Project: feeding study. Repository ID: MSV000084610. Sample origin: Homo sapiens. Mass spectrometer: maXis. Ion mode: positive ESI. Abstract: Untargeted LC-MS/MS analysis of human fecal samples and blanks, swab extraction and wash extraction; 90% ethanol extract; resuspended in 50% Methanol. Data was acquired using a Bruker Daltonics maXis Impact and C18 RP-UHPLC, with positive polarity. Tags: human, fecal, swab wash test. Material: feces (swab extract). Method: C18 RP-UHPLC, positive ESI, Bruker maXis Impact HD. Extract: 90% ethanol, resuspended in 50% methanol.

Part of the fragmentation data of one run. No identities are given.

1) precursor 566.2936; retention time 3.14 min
strong (>30%): 403.233 566.295
medium (5-30%): 72.082 115.084 136.075 175.122 211.108 229.118 236.987 239.147 267.124 279.127 307.153 321.155 322.159 323.145 337.102 338.189 357.220 385.223 404.237 485.365
weak (<5%): 112.086 158.093 226.153

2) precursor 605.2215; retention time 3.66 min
strong (>30%): 605.222
medium (5-30%): 249.115 345.147 567.363
weak (<5%): 84.082 137.056 138.063 200.135 203.100 267.153 285.131 295.151 321.129 323.145 341.155 351.132 354.084

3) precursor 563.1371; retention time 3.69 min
strong (>30%): 89.059 187.028 267.126 279.120 285.133 291.173 293.137 295.118 307.123 319.150 321.139 323.146 334.142 339.144 349.156 365.086 563.140

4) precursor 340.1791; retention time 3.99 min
strong (>30%): 183.061 209.079 340.179
medium (5-30%): 93.071 105.032 123.081 125.059 181.087 182.115 205.086 207.093 211.093 225.108 245.070 255.122 338.167

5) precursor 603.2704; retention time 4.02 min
strong (>30%): 227.060 245.072 263.080 415.166
medium (5-30%): 197.074 209.079 233.077 246.074 255.121 264.086 267.119 281.093 329.160 416.167 433.171 440.148 441.157
weak (<5%): 137.058 255.067 295.115 299.147 323.153 341.160 417.172

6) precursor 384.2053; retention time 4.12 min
strong (>30%): 384.205
medium (5-30%): 72.084 95.051 97.063 111.080 123.045 123.078 137.062 139.074 167.036 169.084 179.068 181.085 193.121 197.045 207.033 207.050 211.095 217.007 223.092 225.072 227.063 247.087

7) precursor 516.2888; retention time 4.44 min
strong (>30%): 516.288
medium (5-30%): 123.042
weak (<5%): 123.082 133.087 137.059 144.078 155.072 160.058 169.087 179.072 181.089 195.099 197.079 211.097 233.079 251.128 255.122 260.109 267.119 267.163 271.081 277.100 279.127 281.142 283.121 287.130 293.137 295.153 309.135 325.166 329.158 351.179 491.269 513.279 513.782 514.276

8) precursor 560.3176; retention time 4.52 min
strong (>30%): 560.317
medium (5-30%): 209.081
weak (<5%): 123.043 133.088 137.058 144.080 166.093 175.029 181.087 183.068 193.083 194.052 195.103 197.083 221.115 223.097 239.126 251.093 251.133 253.085 255.122 257.076 267.125 269.150 271.116 279.125 281.128 283.121 285.133 329.164 339.123 403.196 523.280 557.313 557.811 558.291

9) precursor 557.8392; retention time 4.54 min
strong (>30%): 89.060 123.044 133.088 137.059 181.086 197.081 209.081 223.097 237.114 251.130 255.123 267.122 283.119 295.120 309.173 311.150 325.163 329.143 555.242 555.282
medium (5-30%): 97.064 144.080 153.024 177.116 183.066 211.097 237.077 253.107 253.144 281.109 284.158 295.158 309.134 325.128 342.166 369.162

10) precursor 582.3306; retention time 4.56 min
strong (>30%): 582.331
weak (<5%): 89.061 123.044 123.082 133.090 139.072 144.076 157.018 166.093 177.115 181.086 197.081 209.080 211.096 237.113 239.093 267.124 277.106 279.125 281.141 283.121 291.161 293.178 295.158 309.137 309.173 311.159 323.152 325.172 335.148 337.113 337.168 337.194 579.309 579.821 580.315

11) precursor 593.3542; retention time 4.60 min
strong (>30%): 343.172
medium (5-30%): 133.088 344.176 466.243 467.246 591.329
weak (<5%): 144.078 211.099

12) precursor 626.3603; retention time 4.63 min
strong (>30%): 623.044 626.360
medium (5-30%): 541.018 624.049
weak (<5%): 89.062 133.089 559.039

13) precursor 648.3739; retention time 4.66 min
strong (>30%): 648.374
weak (<5%): 87.046 89.062 99.046 123.044 131.076 133.088 137.060 144.079 166.094 175.034 177.115 179.074 181.087 197.081 209.086 212.098 221.140 223.097 255.128 267.124 269.141 283.124 311.149 323.152 329.166 341.162 351.189 356.182 357.162 363.182 379.189 403.212 645.358 645.875 646.369

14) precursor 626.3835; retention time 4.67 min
strong (>30%): 623.043
medium (5-30%): 89.062 123.045 133.088 541.020 624.046
weak (<5%): 102.070 124.085 155.102 197.083

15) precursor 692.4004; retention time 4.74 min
strong (>30%): 692.399
medium (5-30%): 89.061 133.088 177.116 209.080
weak (<5%): 116.078 122.066 123.042 123.080 134.092 137.060 155.106 166.094 175.100 179.108 183.064 188.106 197.081 211.098 221.141 223.098 229.089 237.118 239.094 251.093 267.120 269.134 271.119 283.122 323.149 329.162 341.160 353.171 357.157 403.198 689.382

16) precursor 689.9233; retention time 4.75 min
strong (>30%): 133.088 209.082 211.098 311.153 357.160 397.185
medium (5-30%): 87.046 89.062 97.064 102.066 123.043 123.083 125.062 137.062 144.079 177.115 180.109 181.085 195.066 221.143 227.104 255.123 267.118 295.124 295.155 296.169 297.137 327.150 329.157 339.145 342.167 346.172 369.194 385.179 409.193 459.225

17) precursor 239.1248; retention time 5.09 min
strong (>30%): 105.033
medium (5-30%): 77.038 106.036 123.079 163.074

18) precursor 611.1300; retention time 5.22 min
strong (>30%): 89.062 102.069 124.083 133.088 177.114
medium (5-30%): 73.031 80.056 87.046 97.066 123.046 131.073 134.090 137.059 144.079 146.097 155.102 159.104 166.091 175.099 181.088 197.080 209.083 211.098 221.124 221.142 223.096 232.135 237.116 251.131 255.125 271.120 279.124 285.138 353.233 481.270 609.347

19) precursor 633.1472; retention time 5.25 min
strong (>30%): 89.062 102.070 124.084 133.088 177.117
medium (5-30%): 73.030 80.056 87.047 111.076 113.063 123.044 123.085 131.074 137.062 139.010 144.081 146.096 155.105 165.057 166.093 181.087 193.086 195.105 197.082 209.084 211.097 221.141 223.099 239.134 283.121 295.159 297.134 329.159 357.157 387.207 631.348

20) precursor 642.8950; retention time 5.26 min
strong (>30%): 89.062 102.070 124.083 133.089 177.116
medium (5-30%): 73.031 80.059 87.045 115.078 117.094 123.044 131.074 137.060 144.081 146.096 155.104 166.092 178.120 179.107 195.104 197.083 207.105 209.084 221.144 251.130 253.147 255.127 265.113 267.130 271.125 279.128 281.144 283.118 341.165 351.187 369.188

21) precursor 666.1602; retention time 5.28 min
strong (>30%): 89.062 124.083 133.088 177.116
medium (5-30%): 73.031 80.057 87.046 90.065 102.069 144.079 146.097 155.103 166.094 197.082 209.084 210.123 221.143
weak (<5%): 117.093 131.073 134.092 137.063 175.096 178.117 657.378

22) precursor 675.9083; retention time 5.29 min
strong (>30%): 89.062 133.089 177.116
medium (5-30%): 73.031 80.056 87.047 102.069 123.043 124.083 131.073 134.091 144.080 146.097 155.102 166.094 181.087 197.083 210.123 211.100 221.143 283.122
weak (<5%): 113.063 115.079 137.061 168.109 169.088 188.106 195.104 209.083 255.125

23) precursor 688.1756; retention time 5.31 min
strong (>30%): 89.062 102.070 133.089 177.116
medium (5-30%): 73.030 80.057 87.046 123.044 124.083 137.061 144.080 146.097 155.102 175.098 188.107 221.144
weak (<5%): 113.062 117.092 134.093 168.110 197.083 267.130

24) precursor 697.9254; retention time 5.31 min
strong (>30%): 89.062 124.083 133.088 177.116
medium (5-30%): 73.031 80.057 87.047 102.071 117.093 131.074 134.093 137.061 144.080 146.096 155.102 166.094 168.110 175.099 188.107 197.084 199.129 221.143
weak (<5%): 99.047 123.043 210.122 232.136 254.145

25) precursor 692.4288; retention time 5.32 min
strong (>30%): 89.062 133.088 177.115
medium (5-30%): 73.030 80.057 87.047 102.071 113.063 123.044 124.083 131.072 134.092 137.062 144.080 146.099 155.102 166.093 168.110 175.101 181.087 188.106 197.084 211.096 221.141 232.134 235.136 267.130 285.136 295.149 329.164 345.170 385.190 387.217 419.233 437.241 481.268

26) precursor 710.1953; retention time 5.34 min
strong (>30%): 89.062 124.084 133.089 177.116
medium (5-30%): 73.031 80.057 87.046 102.070 111.076 113.062 123.045 131.074 137.064 144.081 146.097 155.103 166.093 168.111 175.101 188.108 209.082 221.144
weak (<5%): 90.065 115.077 117.094 210.120 269.143

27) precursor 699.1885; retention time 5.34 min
strong (>30%): 89.062 133.089 177.117
medium (5-30%): 80.057 87.046 102.071 123.045 124.082 131.073 134.091 137.063 144.079 146.096 151.074 155.104 166.092 175.099 181.087 190.124 197.084 209.086 211.100 221.146 255.126 265.114 265.145 267.128 295.158 311.157 323.153 325.168 341.166 369.195 383.177 385.194 697.380

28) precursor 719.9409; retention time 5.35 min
strong (>30%): 89.062 102.070 124.083 133.089 177.117
medium (5-30%): 73.031 80.056 87.047 90.065 111.076 117.093 123.044 131.072 134.090 144.080 146.097 155.103 166.094 168.111 178.121 188.107 197.083 221.144 255.126 481.268
weak (<5%): 115.077 175.099 199.129 209.085 210.119

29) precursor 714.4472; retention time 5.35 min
strong (>30%): 89.062 133.089 177.117
medium (5-30%): 80.058 87.045 102.069 113.063 123.044 123.081 124.084 131.072 137.061 144.080 146.096 155.104 166.092 175.098 178.122 179.109 181.092 188.108 193.088 195.104 197.085 209.082 221.142 253.111 283.120 295.166 323.150 329.163 341.164 385.191 397.197 401.221 657.378

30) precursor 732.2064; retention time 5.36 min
strong (>30%): 89.062 102.070 124.083 133.088 177.115
medium (5-30%): 73.030 80.056 87.046 111.075 113.063 115.079 117.093 131.075 134.091 144.081 146.097 155.102 166.091 188.106 195.102 199.129 209.083 221.145 367.181
weak (<5%): 137.065 168.108 175.098 267.126 269.143 283.121

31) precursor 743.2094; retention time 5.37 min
strong (>30%): 89.062 124.083 133.089 177.115
medium (5-30%): 73.031 80.056 87.046 102.069 111.077 115.077 117.094 131.073 144.079 146.097 155.102 166.093 168.111 175.099 221.143 232.132
weak (<5%): 134.091 178.119 188.107 197.082 267.126

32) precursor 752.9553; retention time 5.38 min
strong (>30%): 89.062 124.083 133.089 177.115
medium (5-30%): 73.031 73.068 80.057 87.046 102.070 117.093 131.072 134.093 144.080 146.096 155.103 166.094 175.100 178.119 199.129 210.120 221.143
weak (<5%): 168.110 188.106 197.081 232.133

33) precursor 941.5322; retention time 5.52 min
strong (>30%): 89.057 133.082 177.106
medium (5-30%): 73.064 80.054 87.042 102.065 113.058 115.071 117.087 123.038 124.077 131.066 144.072 146.090 155.094 159.096 166.082 168.101 175.087 178.110 188.097 197.073 199.120 210.113 219.113 221.128 255.114 276.146
weak (<5%): 134.085 137.054 161.110 181.077 232.121 253.127 279.112

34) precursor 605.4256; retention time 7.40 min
strong (>30%): 605.424
weak (<5%): 97.066 115.076 121.062 123.043 123.080 137.058 137.096 163.111 171.033 179.067 181.084 197.079 209.080 211.092 217.108 223.094 237.111 251.095 253.144 255.121 267.123 269.138 271.118 291.122 295.115 295.154 307.153 311.145 323.142 325.166 329.157 341.158 351.175 603.301 603.347

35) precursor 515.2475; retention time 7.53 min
strong (>30%): 123.042 123.081 137.059 181.085 193.082 195.101 197.077 209.077 237.109 255.118 267.121 271.115
medium (5-30%): 99.044 137.094 139.075 151.074 169.085 179.067 179.106 183.062 210.079 211.098 223.094 235.129 239.093 251.090 251.120 253.104 265.108 269.137 283.113 295.150 311.151 313.161 325.164 515.249

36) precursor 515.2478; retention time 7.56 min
strong (>30%): 123.042 123.081 137.057 139.073 181.083 183.063 197.079 209.078 237.113 251.126 255.121 267.121 271.120 283.115 295.153 329.166 513.277
medium (5-30%): 99.044 111.079 113.060 121.098 124.045 149.095 165.053 193.082 197.116 210.079 221.114 223.097 239.094 268.121 269.135 297.132 309.169 325.161 515.250

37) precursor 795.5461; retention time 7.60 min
strong (>30%): 795.546
medium (5-30%): 123.042 209.075
weak (<5%): 97.065 137.058 165.093 193.084 195.098 197.079 211.093 223.094 235.127 237.113 237.150 239.089 251.130 253.105 255.123 267.121 269.137 271.115 277.139 281.139 295.157 307.147 323.145 325.163 329.160 351.177 367.172 369.189 387.199 403.197 415.194 425.219 793.516

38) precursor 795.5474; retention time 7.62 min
strong (>30%): 795.546
medium (5-30%): 123.042
weak (<5%): 123.079 137.057 139.006 177.091 181.085 183.102 193.082 195.099 197.080 209.080 211.093 223.094 237.111 251.130 253.106 255.121 265.106 267.116 295.151 307.114 311.145 323.151 325.166 329.156 371.172 397.186 399.190 401.196 403.195 415.195 419.198 423.192 477.225 793.380

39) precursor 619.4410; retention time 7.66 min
strong (>30%): 619.441
medium (5-30%): 477.990 540.009 558.018
weak (<5%): 123.042 123.083 137.059 179.068 181.083 193.084 195.101 197.080 209.080 221.115 223.093 237.109 255.121 269.938 289.946 290.924 291.940 313.162 329.158 331.955 333.950 351.962 353.954 393.971 395.967 413.980 415.973 455.988 457.980 475.995 541.009 617.429

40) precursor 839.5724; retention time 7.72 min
strong (>30%): 839.572
medium (5-30%): 123.042 197.078
weak (<5%): 123.081 131.071 137.059 139.075 181.084 183.061 193.085 195.098 223.095 235.132 237.109 251.123 253.108 253.142 255.122 267.120 271.116 279.122 291.157 295.117 295.153 311.147 323.146 325.161 327.176 329.157 341.148 369.189 403.197 425.213 461.233 837.443 837.568
